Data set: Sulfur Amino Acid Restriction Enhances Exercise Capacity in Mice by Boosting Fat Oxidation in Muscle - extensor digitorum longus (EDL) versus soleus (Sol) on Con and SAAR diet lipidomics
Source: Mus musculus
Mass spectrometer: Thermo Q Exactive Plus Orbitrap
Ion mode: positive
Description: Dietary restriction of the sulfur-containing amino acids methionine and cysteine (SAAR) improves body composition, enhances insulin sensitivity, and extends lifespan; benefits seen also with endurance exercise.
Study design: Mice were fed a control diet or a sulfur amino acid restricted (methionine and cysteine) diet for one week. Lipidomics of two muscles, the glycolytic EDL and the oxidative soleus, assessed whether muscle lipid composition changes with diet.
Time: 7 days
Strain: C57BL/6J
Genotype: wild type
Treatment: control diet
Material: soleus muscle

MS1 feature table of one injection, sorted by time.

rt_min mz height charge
10.06 339.268 2.5e5 -
10.06 405.356 2.5e5 -
10.09 818.733 2.1e6 1
10.09 384.325 1.8e6 1
10.09 790.701 1.5e6 1
10.09 739.573 1.3e6 1
10.09 860.743 9.7e5 1
10.09 406.309 9.0e5 1
10.09 760.691 7.2e5 1
10.09 732.660 6.6e5 -
10.09 568.477 5.5e5 1
10.09 832.712 5.2e5 -
10.09 702.210 5.2e5 1
10.09 854.553 5.1e5 1
10.09 811.702 5.0e5 1
10.09 698.542 4.4e5 1
10.09 701.021 4.1e5 1
10.09 505.388 3.1e5 2
10.09 273.257 3.0e5 -
10.09 874.759 3.0e5 1
10.11 816.717 2.8e5 1
10.11 379.392 2.5e5 -
10.13 803.742 2.2e6 -
10.13 834.729 5.1e5 1
10.13 790.508 3.8e5 1
10.13 701.034 2.8e5 -
10.16 310.154 1.1e6 1
10.16 463.414 6.3e5 -
10.16 733.663 3.5e5 -
10.16 492.402 3.3e5 -
10.16 796.510 2.6e5 -
10.18 404.294 2.5e6 1
10.18 533.279 1.9e6 1
10.18 552.401 1.4e6 1
10.18 310.310 6.4e5 1
10.18 948.717 6.3e5 1
10.18 833.715 2.4e5 -
10.18 477.383 2.4e5 -
10.20 804.487 6.0e5 1
10.20 491.399 5.6e5 -
10.20 518.404 2.7e5 -
10.23 325.309 2.0e6 1
10.23 365.302 1.8e6 1
10.23 408.307 1.0e6 1
10.23 838.558 6.3e5 1
10.23 485.430 6.1e5 1
10.23 880.191 4.7e5 1
10.23 431.383 4.7e5 1
10.23 473.430 3.3e5 -
10.25 904.691 8.4e5 1
10.25 367.356 7.7e5 1
10.25 856.532 6.7e5 1
10.25 654.514 5.2e5 1
10.25 524.452 5.1e5 1
10.25 361.330 4.5e5 -
10.25 788.542 3.1e5 1
10.25 378.357 2.6e5 -
10.25 740.484 2.5e5 1
10.27 836.542 2.9e5 1
10.30 332.294 2.2e6 1
10.30 546.370 1.9e6 1
10.30 417.369 1.4e6 1
10.30 270.278 8.6e5 1
10.30 560.385 8.5e5 1
10.30 440.445 7.3e5 1
10.30 532.355 6.1e5 1
10.30 482.492 5.8e5 1
10.30 468.477 3.9e5 -
10.30 679.634 3.1e5 1
10.30 558.370 3.0e5 -
10.32 494.492 8.5e5 1
10.32 407.387 6.0e5 1
10.32 425.398 3.2e5 -
10.34 447.380 1.0e6 1
10.34 328.320 9.0e5 1
10.34 361.309 8.8e5 -
10.34 860.666 8.4e5 1
10.34 880.569 4.0e5 -
10.34 564.534 3.5e5 1
10.34 524.503 3.2e5 -
10.37 482.456 1.5e6 1
10.37 699.603 1.5e6 1
10.37 898.579 9.9e5 1
10.37 610.488 5.7e5 1
10.37 538.519 5.0e5 1
10.37 487.411 3.3e5 -
10.37 721.584 2.8e5 -
10.39 552.534 1.4e6 1
10.39 566.550 4.8e5 1
10.39 480.425 4.4e5 -
10.39 838.522 3.5e5 1
10.39 674.483 3.3e5 1
10.39 566.514 2.9e5 1
10.39 552.498 2.7e5 -
10.39 786.707 2.6e5 1
10.41 418.309 2.0e6 1
10.41 505.415 6.6e5 1
10.41 382.310 6.6e5 -
10.41 411.310 4.3e5 -
10.41 291.195 2.7e5 -
10.41 352.320 2.7e5 -
10.44 346.273 5.3e5 -
10.44 370.331 3.3e5 -
10.46 816.639 9.8e5 1
10.46 428.336 8.0e5 1
10.46 676.303 4.2e5 1
10.46 433.292 3.1e5 -
10.46 351.229 3.0e5 -
10.49 305.244 1.2e6 1
10.49 557.338 6.2e5 1
10.49 715.633 4.1e5 1
10.49 339.286 2.7e5 -
10.49 300.289 2.7e5 -
10.49 317.304 2.6e5 -
10.51 674.287 1.1e6 1
10.51 363.325 6.9e5 1
10.51 261.221 3.2e5 -
10.53 425.340 4.7e5 1
10.53 566.462 4.4e5 -
10.56 285.221 1.8e6 1
10.56 702.213 1.4e6 1
10.56 408.308 9.4e5 -
10.56 485.431 9.4e5 1
10.56 431.383 8.8e5 1
10.56 568.191 4.5e5 1
10.56 473.430 3.9e5 -
10.56 459.415 2.5e5 -
10.58 772.613 1.2e6 1
10.58 346.294 5.9e5 -
10.58 351.250 4.6e5 -
10.60 373.309 1.4e6 1
10.60 383.242 1.1e6 1
10.60 709.680 1.1e6 1
10.60 365.232 1.0e6 1
10.60 405.224 9.1e5 1
10.60 407.279 8.4e5 1
10.60 820.520 7.4e5 1
10.60 688.499 7.2e5 1
10.60 540.498 6.2e5 1
10.60 396.325 4.7e5 -
10.60 693.455 3.5e5 1
10.60 409.403 3.1e5 -
10.60 436.399 2.9e5 -
10.60 306.276 2.8e5 -
10.60 424.238 2.6e5 -
10.63 779.469 6.5e5 1
10.63 523.472 3.8e5 1
10.63 862.558 3.3e5 -
10.65 692.298 5.4e5 1
10.65 341.160 5.2e5 1
10.65 327.229 3.4e5 -
10.67 751.631 9.1e5 1
10.67 816.754 4.9e5 1
10.67 828.754 4.9e5 1
10.67 787.702 4.1e5 1
10.70 395.387 2.1e6 1
10.70 473.281 2.0e6 1
10.70 728.587 1.1e6 1
10.70 560.386 9.4e5 1
10.70 477.466 6.3e5 1
10.70 352.190 4.9e5 -
10.70 574.402 4.3e5 1
10.70 522.436 4.2e5 1
10.70 313.216 3.8e5 -
10.70 546.370 2.9e5 -
10.72 324.325 3.1e5 -
10.72 412.414 3.0e5 -
10.74 701.204 8.2e5 -
10.74 500.430 7.8e5 1
10.74 982.624 5.1e5 1
10.74 703.199 4.9e5 -
10.74 411.383 4.2e5 1
10.74 723.185 2.7e5 1
10.77 298.310 6.2e5 -
10.77 842.155 3.2e5 1
10.77 800.494 3.0e5 -
10.84 561.418 1.3e6 1
10.84 684.562 1.1e6 1
10.84 346.310 6.0e5 1
10.84 547.402 4.2e5 -
10.84 493.461 4.0e5 -
10.84 267.268 3.4e5 -
10.86 363.252 1.2e6 1
10.86 812.541 9.0e5 1
10.86 255.210 6.2e5 -
10.86 519.371 5.0e5 -
10.86 575.434 4.1e5 -
10.86 774.564 4.0e5 1
10.86 780.517 3.9e5 1
10.86 441.224 3.9e5 -
10.86 455.351 3.1e5 -
10.86 996.604 2.7e5 -
10.86 485.272 2.7e5 -
10.86 437.340 2.6e5 -
10.88 385.234 1.1e6 1
10.88 573.418 9.9e5 1
10.88 416.336 8.8e5 -
10.88 866.589 6.3e5 1
10.88 834.585 6.2e5 1
10.88 570.382 5.9e5 1
